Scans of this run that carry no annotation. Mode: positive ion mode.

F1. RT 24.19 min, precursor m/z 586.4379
419.3021 9
420.3250 9
474.3540 6
475.3780 49
476.3330 100
531.4010 17
532.4140 79

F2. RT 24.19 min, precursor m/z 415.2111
91.0020 5
111.0820 5
119.0691 100
120.0630 58
150.9751 20
152.0970 8
177.0450 5
191.1200 9
216.1570 4
346.0270 8

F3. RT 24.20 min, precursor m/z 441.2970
71.0870 10
85.0530 7
99.0500 52
101.1001 64
111.0600 41
129.0030 100
147.0170 47
159.0050 11
352.1371 20
381.4680 10

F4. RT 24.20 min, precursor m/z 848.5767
86.0260 12
146.9610 11
184.1131 30
267.8241 5
489.2961 13
571.6490 13
665.5831 100
789.5421 23

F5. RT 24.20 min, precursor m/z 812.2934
146.9930 37
184.0910 75
185.0830 10
523.3181 7
523.6650 12
545.4681 38
630.4971 15
669.5861 57
728.6061 100
754.5001 17

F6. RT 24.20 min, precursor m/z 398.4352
56.9771 100
71.0460 46
83.0670 23
85.0800 54
97.0830 25
109.1430 34
175.0311 28
354.7070 31
370.7480 80
380.4050 49

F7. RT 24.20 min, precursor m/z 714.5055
95.0510 3
107.0331 4
109.0551 4
184.0800 64
185.1380 5
239.2380 5
313.2831 11
567.5990 4
573.5001 100
574.0140 5

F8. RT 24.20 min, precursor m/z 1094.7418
86.0270 13
104.0910 61
105.1160 12
125.0440 6
184.0560 100
185.0451 12
219.1130 6
258.0110 5
758.5790 6
1077.5271 12

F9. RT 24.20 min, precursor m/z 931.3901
87.9630 25
94.9521 40
104.1111 43
141.9240 100
306.0270 29
625.0590 24
654.4171 81
654.7890 44
803.5511 23
817.6221 27

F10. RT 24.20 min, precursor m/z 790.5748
69.0881 4
83.0701 4
86.1090 6
97.1040 6
184.0600 100
294.3450 6
490.1230 34
534.0550 14
728.3940 5
772.3600 11

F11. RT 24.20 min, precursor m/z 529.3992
104.0551 72
184.0070 100
258.0991 3
346.3690 3
511.4530 18

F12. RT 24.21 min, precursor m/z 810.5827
86.0741 5
184.0130 100
185.0600 27
186.0110 22

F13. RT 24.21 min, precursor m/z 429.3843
57.0000 8
71.1030 8
149.1310 8
163.1030 21
165.1171 100
177.0500 11
191.1080 11
205.1080 16
219.1591 10
429.3900 44

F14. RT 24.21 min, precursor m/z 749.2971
184.0690 24
272.2071 100
566.5310 5
608.4700 11
732.2930 20

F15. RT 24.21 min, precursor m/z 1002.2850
225.0680 24
285.1030 46
286.9930 24
299.0020 38
300.1350 35
355.0140 84
356.1140 64
356.9490 100
358.9200 62
361.0951 62

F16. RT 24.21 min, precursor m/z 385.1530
81.0430 39
95.0550 49
109.0380 38
135.1131 35
149.0450 59
223.0030 35
225.0350 72
227.0720 91
241.0220 44
369.3391 100

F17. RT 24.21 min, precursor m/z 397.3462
57.0071 100
69.0090 30
71.0880 32
81.0031 29
109.1290 46
121.1000 25
286.0790 34
356.7080 29
370.9190 29
380.1900 35

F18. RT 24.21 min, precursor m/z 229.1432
54.9470 9
56.9990 5
68.9901 14
88.0040 12
95.1200 9
100.1090 100
107.9870 9
114.1080 14
115.1400 8
150.9570 5

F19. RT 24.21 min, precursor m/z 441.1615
56.9810 9
83.1040 13
99.0250 100
101.0841 43
111.0400 74
129.0421 44
147.0320 11
159.0180 17
352.1680 29
381.3870 17

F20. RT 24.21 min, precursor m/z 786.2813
86.0960 7
95.0960 8
184.0741 100
185.0230 11
186.0080 9
198.8481 7
264.2620 44
265.2670 22
308.2790 12
727.4650 10

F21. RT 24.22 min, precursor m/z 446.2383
73.0510 26
91.0281 30
99.1001 65
148.9660 26
185.0930 15
203.1221 25
204.0650 25
341.9810 15
358.9960 26
359.9641 100

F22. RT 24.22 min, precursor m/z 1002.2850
285.0031 20
299.1390 33
301.2261 44
355.0560 49
356.0751 51
357.0980 100
358.0560 62
359.0391 42
360.0361 39
361.2740 22

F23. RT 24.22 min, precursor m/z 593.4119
92.9980 3
135.0490 4
347.2900 6
481.3051 34
537.4210 100

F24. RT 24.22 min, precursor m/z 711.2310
85.9530 19
135.0591 96
184.0890 51
186.0781 37
216.0310 31
264.3251 33
265.2470 18
528.4720 100
528.9580 19
652.4031 73

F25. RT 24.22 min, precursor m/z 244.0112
55.0010 73
57.9831 7
73.0230 20
83.0950 100
85.0140 10
111.9720 17
130.0090 8
131.9721 8
159.9540 27
215.9360 25

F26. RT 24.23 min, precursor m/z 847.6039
184.1481 74
185.0351 8
254.2750 5
264.2870 35
265.3100 39
266.2050 15
522.3660 8
523.4650 11
570.5700 100
788.7480 6

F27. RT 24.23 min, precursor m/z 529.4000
104.0611 4
184.0491 7
362.1541 4
418.3350 24
474.3840 100

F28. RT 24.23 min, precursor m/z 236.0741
55.9651 13
56.8991 43
58.0640 16
94.9810 49
104.0460 19
105.0490 11
140.9680 53
179.0770 16
180.1050 37
219.0290 100

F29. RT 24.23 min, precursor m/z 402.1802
99.0210 100
99.9611 33
221.1080 36
222.0280 57
225.0360 69
226.0741 92
239.1330 43
240.0340 68
296.0901 85
300.0260 46

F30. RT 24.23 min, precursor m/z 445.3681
71.0571 16
72.9761 20
91.0520 32
139.0780 22
149.0121 24
166.9820 22
185.1670 18
203.0860 99
204.1131 61
358.9670 100

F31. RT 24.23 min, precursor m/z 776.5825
94.9790 5
184.0240 100
185.0900 18
426.7110 5
510.7910 8
511.1430 9
514.7751 7
542.8090 8
592.6891 6
716.1730 10

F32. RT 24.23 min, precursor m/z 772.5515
184.1521 100
185.0350 29
186.0201 10
490.1310 4

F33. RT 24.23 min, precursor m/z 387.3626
95.1270 47
109.0910 30
149.0600 42
161.0650 32
225.0610 36
226.0070 27
226.9830 81
241.0820 35
331.0810 31
369.2820 100

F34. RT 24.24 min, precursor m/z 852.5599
86.1160 8
184.0621 100
283.0600 13
570.5630 4
575.5410 11
669.6440 9

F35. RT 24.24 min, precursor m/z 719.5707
86.0650 4
146.9801 4
184.0090 100
184.8740 16
186.1611 3
596.4530 9

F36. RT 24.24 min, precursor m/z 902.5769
86.1040 15
184.1110 100
306.0410 21
339.2041 19
549.3700 15
575.6610 13
625.4320 43
634.5440 23
731.5950 13
817.5961 13

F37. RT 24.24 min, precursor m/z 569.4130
69.0350 8
71.0981 8
81.0600 10
85.0691 9
109.1480 9
271.2831 18
369.3710 17
401.2560 9
457.2780 96
513.3511 100

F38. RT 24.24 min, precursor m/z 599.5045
66.9921 60
69.0751 33
81.0380 96
95.0910 100
107.0410 34
119.0370 51
121.0720 51
123.1000 48
135.0880 36
313.3221 83

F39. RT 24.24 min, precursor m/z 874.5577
86.0401 19
104.0910 44
184.0580 100
268.2010 12
286.9311 12
464.2210 67
464.9571 13
576.3530 26
577.7681 12
691.6550 17

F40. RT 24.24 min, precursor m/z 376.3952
95.1021 36
109.1421 41
135.0791 60
147.1301 100
149.1750 32
161.0741 89
175.1431 41
215.1761 33
243.2170 31
294.3260 25

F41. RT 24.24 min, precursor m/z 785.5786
86.0630 7
184.0101 100
185.0540 35
186.0780 26
187.0201 3

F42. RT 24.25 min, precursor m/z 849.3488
87.0520 100
147.0321 3
184.0311 22
239.1431 4
547.1180 39
572.5991 5
589.5800 5
666.2900 6
666.6040 7

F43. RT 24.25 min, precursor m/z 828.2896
86.0980 11
124.0980 8
147.0040 16
183.9520 16
555.9980 6
557.0100 7
586.0421 4
623.5090 11
645.6100 100
769.5660 35

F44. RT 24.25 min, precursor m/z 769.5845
86.0450 5
184.1230 100
185.0811 33
186.0560 19
645.5490 10

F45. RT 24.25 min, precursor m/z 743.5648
184.0720 100
185.0531 15
571.6080 24

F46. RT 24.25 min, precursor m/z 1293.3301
98.0361 12
210.1191 12
268.3370 21
294.2590 83
489.9270 100
490.4030 37
521.8600 14
534.0090 46
755.6710 16
772.4210 55

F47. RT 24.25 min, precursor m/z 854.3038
146.9260 14
184.0690 9
305.9120 14
513.3130 3
649.5610 15
671.5260 100
795.5740 26

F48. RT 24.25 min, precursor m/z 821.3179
86.0270 12
104.1130 7
183.9960 100
185.0971 6
441.1070 11
520.0760 6
563.9791 8
640.4940 9
640.8571 6
764.5930 10

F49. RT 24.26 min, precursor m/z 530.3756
184.0950 12
185.0630 3
362.1901 5
418.3311 24
474.3600 100

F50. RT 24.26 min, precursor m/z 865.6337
264.2130 92
265.2501 100
266.2680 51
282.3450 9
283.2730 19
504.5691 8
521.4641 21
522.5300 27
523.4860 13
523.8280 17

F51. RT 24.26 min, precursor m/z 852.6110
86.0771 6
124.9750 5
184.0081 100
282.7710 4
283.1660 16
304.1130 4
570.5180 5
575.4911 8
669.5770 12

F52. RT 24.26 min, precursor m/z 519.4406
81.0181 45
83.0070 30
95.0650 58
97.1250 27
109.0571 56
158.9850 76
159.9720 25
183.1660 35
382.3120 100
463.3800 40

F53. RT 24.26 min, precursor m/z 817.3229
86.1010 8
184.0220 100
185.1120 14
284.2700 13
634.4880 5

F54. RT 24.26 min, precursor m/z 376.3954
81.0570 41
95.1240 50
109.1021 54
135.1461 69
136.1400 38
147.0930 100
148.1190 74
149.0450 35
161.1151 77
162.0880 67

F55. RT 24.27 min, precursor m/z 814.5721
83.0090 12
97.0930 7
109.0700 5
123.0630 5
146.9200 29
184.1241 74
185.0520 9
609.6920 22
631.5830 100
755.5880 96

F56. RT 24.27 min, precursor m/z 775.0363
166.9260 36
184.0680 100
383.7101 32
425.7551 43
467.8260 62
509.7690 72
510.2671 33
513.7070 37
604.9711 33
714.9140 46

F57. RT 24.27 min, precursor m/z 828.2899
86.1111 10
124.0930 10
146.9120 14
184.0560 25
556.9440 10
624.5640 13
645.6010 16
646.1630 6
646.5521 100
770.4570 27

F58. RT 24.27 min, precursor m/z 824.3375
86.0640 11
104.0570 6
184.0791 100
185.1840 8

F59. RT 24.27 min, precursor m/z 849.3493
86.9810 50
184.0350 100
285.1150 6
354.9881 22
358.9510 10
547.0700 5
548.1461 9
667.3590 5
725.6610 5
807.3140 5

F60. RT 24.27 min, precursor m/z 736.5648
184.0721 100
185.0190 54
186.0231 53
187.0390 13

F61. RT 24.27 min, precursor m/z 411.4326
67.0230 16
81.0281 19
85.1021 14
95.0691 12
113.0740 17
147.1091 12
161.1521 16
189.1300 9
243.2110 10
376.3810 100

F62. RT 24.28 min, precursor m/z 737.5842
86.1011 5
184.0480 100
185.0280 19
185.9960 15
187.0640 5

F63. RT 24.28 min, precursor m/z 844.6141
184.1550 27
252.3140 13
253.2220 9
264.2760 100
266.3151 28
282.2361 12
283.3310 8
504.5830 12
521.5811 9
522.5210 15

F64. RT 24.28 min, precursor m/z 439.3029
56.9490 8
327.1211 91
379.3480 11
383.1820 100

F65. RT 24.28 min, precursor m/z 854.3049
104.1100 7
146.9740 32
184.0780 51
306.0090 34
306.9200 15
307.2400 10
650.4900 24
671.5740 12
672.5701 100
796.4901 30

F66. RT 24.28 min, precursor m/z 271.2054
56.9470 77
81.0210 37
88.0040 39
95.0580 48
97.0490 55
121.0380 38
142.0310 100
147.0620 38
197.1050 38
229.1411 58

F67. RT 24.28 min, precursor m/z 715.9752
356.8160 48
384.7330 94
426.8050 100
441.8021 32
468.8140 78
483.8061 35
510.8680 82
514.8860 35
578.9580 62
605.9631 45

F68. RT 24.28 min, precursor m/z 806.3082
125.1480 7
183.9370 100

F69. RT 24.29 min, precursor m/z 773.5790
184.0531 100
185.0680 33
186.0050 23
773.5751 7

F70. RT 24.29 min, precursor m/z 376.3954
95.0471 51
109.1381 40
135.0970 61
136.1630 65
147.0340 94
148.0791 100
149.1051 52
161.1470 55
162.1301 78
163.0780 44

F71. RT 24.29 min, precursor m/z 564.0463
59.9601 100
86.0090 34
104.0270 22
119.0120 3
121.0630 6
394.9280 4
440.8300 19
441.2300 19
520.1480 14

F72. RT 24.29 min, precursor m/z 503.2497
254.9620 18
264.2750 49
265.2300 55
269.0681 13
299.0940 16
337.0481 71
339.0031 21
353.0920 19
419.1950 100
421.1801 50

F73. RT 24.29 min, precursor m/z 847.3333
86.0610 13
184.0860 100
264.2361 49
265.2430 80
266.2490 26
490.9650 24
509.0840 18
534.0490 74
570.5360 21
786.3240 21

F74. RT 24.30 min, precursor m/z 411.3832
67.0421 16
81.0301 20
85.0071 9
95.0940 10
113.0980 14
135.0721 10
161.1980 16
175.0791 8
243.2260 9
376.3871 100

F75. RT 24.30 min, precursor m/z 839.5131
86.0870 14
146.8980 19
184.0771 100
185.0441 11
549.4800 13
571.4811 29
571.8380 3
656.5360 3
695.4470 27
754.5150 33

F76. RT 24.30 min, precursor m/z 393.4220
56.9500 14
109.0570 18
135.1180 15
147.0401 30
149.0840 46
150.0130 34
151.0300 21
161.1270 25
175.0760 15
376.4081 100

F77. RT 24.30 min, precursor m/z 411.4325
67.0240 8
80.9420 18
97.1340 8
113.0291 11
161.0140 9
162.0620 8
202.1290 11
312.2990 13
357.0050 12
377.4211 100

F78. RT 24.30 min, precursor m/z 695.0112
184.0191 41
386.0370 26
427.7830 50
470.2191 29
470.8630 25
484.7450 27
511.7910 70
526.8721 80
550.4470 25
553.9120 100

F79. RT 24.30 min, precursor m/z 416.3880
119.1180 100
120.0741 50
151.0690 17
152.0660 6
177.0621 6
191.1280 6
192.1100 3
360.2220 10

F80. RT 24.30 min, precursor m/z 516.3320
85.0301 8
102.1141 100
119.0660 39
159.0451 11
327.3391 23
355.2680 49
404.1891 32
460.3570 32
481.4791 11
499.2130 9

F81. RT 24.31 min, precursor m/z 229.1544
54.9410 10
95.0640 7
100.0820 100
105.0281 8
108.0530 19
114.1040 13
115.1000 8
147.0460 8
150.9640 7
173.1350 7

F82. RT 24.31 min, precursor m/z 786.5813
86.0950 7
183.9771 100
185.0621 35
186.0831 35
187.0670 8
264.2950 3
786.5720 6

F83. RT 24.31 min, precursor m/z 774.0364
83.0560 14
184.1450 100
185.0180 32
221.0560 12
225.0060 16
239.0190 20
295.1650 15
490.1250 18
490.9020 21
535.0731 13

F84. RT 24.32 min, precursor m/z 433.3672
56.9831 32
68.9881 19
71.0881 40
85.1040 26
97.0810 25
119.1240 100
120.0910 41
135.0770 29
148.9490 31
166.9850 27

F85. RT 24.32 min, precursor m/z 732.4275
182.8630 3
183.8120 100
476.3831 3
478.3690 3
496.4320 7
549.5280 4

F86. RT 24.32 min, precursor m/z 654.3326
119.1450 3
184.0511 16
355.9490 3
469.8571 3
525.3270 10
581.2960 100
583.2420 4
637.2800 79

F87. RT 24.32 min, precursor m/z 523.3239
86.0391 11
104.0201 75
105.0660 17
183.9910 100
185.0880 34
264.3061 6
463.3360 17
464.1840 12
467.3941 6
505.4301 24

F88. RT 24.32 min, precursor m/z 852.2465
72.9471 7
86.1080 15
184.0690 100
283.2900 7
284.8630 13
285.3521 9
355.0870 67
359.1350 8
371.0361 13
669.4710 11

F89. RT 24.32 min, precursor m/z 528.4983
85.1191 12
86.0880 9
102.1060 100
104.1100 54
184.0430 80
416.1830 7
471.3700 6
472.2930 23
493.4310 9
510.4570 8

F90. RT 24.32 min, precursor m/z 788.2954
86.0420 16
95.0860 13
109.1291 9
184.0490 100
185.0221 11
186.0050 10
267.1551 20
310.2661 23
605.5551 12
729.5580 13

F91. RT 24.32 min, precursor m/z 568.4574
80.9901 3
123.1141 19
184.0961 11
311.2411 11
328.2031 4
368.3820 100
394.4190 5

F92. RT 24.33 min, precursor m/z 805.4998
86.0940 14
146.9830 24
184.0461 39
313.2090 4
314.2220 3
521.2700 7
600.6000 9
621.5100 12
622.5370 100
746.5051 28

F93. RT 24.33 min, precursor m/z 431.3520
70.9601 17
85.0890 16
151.0171 26
165.0201 66
166.1300 44
167.0741 100
193.0640 28
207.1550 34
360.8491 37
403.3551 21

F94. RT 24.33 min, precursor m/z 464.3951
73.0421 23
73.9921 14
149.0850 21
199.0550 33
342.9470 16
358.9310 20
360.9810 100
431.0270 30
431.4641 15
435.2841 18

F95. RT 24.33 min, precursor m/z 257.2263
56.9300 93
81.0480 55
92.9731 43
95.0820 72
121.0420 55
146.9541 100
148.9530 49
161.1580 70
175.1440 62
201.1670 57

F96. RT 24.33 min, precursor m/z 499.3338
184.0570 5
387.2600 24
443.3110 100
481.2321 4

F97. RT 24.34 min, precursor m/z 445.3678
73.0150 20
91.0510 17
99.0301 100
149.0880 15
166.9491 14
185.1210 17
203.1360 52
204.1741 53
205.0730 23
359.9500 72

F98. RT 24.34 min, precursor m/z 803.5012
86.0150 7
124.9900 5
146.9590 4
184.0121 100
185.0041 14
283.9910 14
502.5301 6
520.6250 5
620.3010 5
744.4330 3

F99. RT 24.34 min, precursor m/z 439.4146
56.9670 11
61.9480 8
283.2841 18
300.2200 17
326.9141 29
327.2961 11
328.1510 68
340.2921 93
383.1900 22
384.2170 100

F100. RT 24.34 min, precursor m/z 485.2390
254.9160 55
269.0270 42
271.0220 21
337.0480 100
338.8100 20
353.0730 30
373.2560 24
419.0670 62
421.1270 46
429.2271 100

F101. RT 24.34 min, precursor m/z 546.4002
89.0830 16
104.0670 53
133.1090 19
184.0930 100
185.0130 20
291.3151 11
487.3040 16
528.3450 19
529.4321 10
546.3961 60

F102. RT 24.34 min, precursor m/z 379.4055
83.0731 52
109.1391 76
123.0270 65
135.1480 64
136.9581 59
148.0130 77
149.0620 100
232.1320 72
244.2580 55
250.0810 87

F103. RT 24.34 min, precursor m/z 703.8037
182.8600 4
183.7870 100
264.1720 6
502.5670 4
685.6500 3

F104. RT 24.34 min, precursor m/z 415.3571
91.0140 3
119.0920 100
120.0210 61
151.1290 7
360.1220 6

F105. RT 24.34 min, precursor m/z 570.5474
71.0260 60
81.1121 51
83.1030 50
95.0150 100
97.0890 42
109.1021 58
225.2280 54
272.3200 89
458.3480 61
514.4040 67

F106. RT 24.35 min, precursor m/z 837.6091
86.0850 16
109.0700 3
125.1051 4
184.0450 100
185.1020 21
186.1040 27

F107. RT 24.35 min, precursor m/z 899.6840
104.1340 40
183.9980 100
299.9711 22
579.0950 16
689.7690 19
772.3691 17
805.6680 33
829.7610 20
831.4800 17
839.4020 19

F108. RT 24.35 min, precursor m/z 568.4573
95.0890 5
111.0820 5
123.1280 8
184.1561 4
368.3480 15
369.2531 35
401.1840 12
405.1000 4
457.3271 100
513.4050 97

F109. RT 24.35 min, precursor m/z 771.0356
184.0941 100
221.0860 9
239.0370 11
268.2231 7
478.2560 7
490.1140 21
521.2731 6
522.3491 23
523.2581 18
526.4111 11

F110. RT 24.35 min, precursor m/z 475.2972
251.0730 7
307.1081 33
363.1440 100
419.3170 24
475.3040 28

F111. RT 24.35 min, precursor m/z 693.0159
184.0940 32
354.7831 38
382.7561 48
424.8940 69
425.7030 38
508.9150 47
524.0380 100
551.2080 57
583.0920 59
637.3030 35

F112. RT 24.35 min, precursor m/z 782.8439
86.9810 100
98.1320 58
99.1090 36
99.8860 65
106.9920 21
127.9620 33
185.9640 39
479.3781 20
496.3430 31
497.3531 39

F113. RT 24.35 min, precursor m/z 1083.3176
85.9831 42
183.8970 100
184.2070 50
463.2791 25
502.8050 18
522.3040 33
657.4060 14
752.1830 14
807.6870 20
1053.2161 14

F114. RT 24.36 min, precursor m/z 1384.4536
490.8101 86
505.8701 45
518.8120 46
532.8911 69
574.7460 59
605.9120 44
616.9200 69
690.8030 57
691.9791 100
698.9111 73

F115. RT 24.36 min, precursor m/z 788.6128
86.0400 11
146.8901 4
184.0211 100
184.9790 24
186.0760 38
187.0611 17
188.0460 6
267.2510 7
605.5470 15
729.6141 3

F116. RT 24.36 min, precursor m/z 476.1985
86.0691 84
87.1200 19
162.9900 14
221.0490 15
222.0791 14
224.9881 15
240.0460 15
242.1000 15
420.2331 100
423.2141 22

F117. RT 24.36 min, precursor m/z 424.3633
57.0680 23
68.9420 10
89.0410 19
99.0170 80
102.1180 9
133.0330 19
239.1590 15
353.0540 11
368.2080 50
424.3640 100

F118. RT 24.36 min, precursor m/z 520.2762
86.0571 8
104.1401 70
159.0230 5
184.1241 100
252.2780 5
264.2621 64
280.0600 7
282.3200 11
502.5630 58
503.3710 7

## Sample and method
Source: Homo sapiens
Mass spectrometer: Orbitrap Eclipse
Study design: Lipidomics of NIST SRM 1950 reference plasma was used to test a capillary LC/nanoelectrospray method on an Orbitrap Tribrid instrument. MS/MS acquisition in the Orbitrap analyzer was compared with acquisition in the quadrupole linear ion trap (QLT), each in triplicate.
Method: MS/MS in quadrupole linear ion trap
Material: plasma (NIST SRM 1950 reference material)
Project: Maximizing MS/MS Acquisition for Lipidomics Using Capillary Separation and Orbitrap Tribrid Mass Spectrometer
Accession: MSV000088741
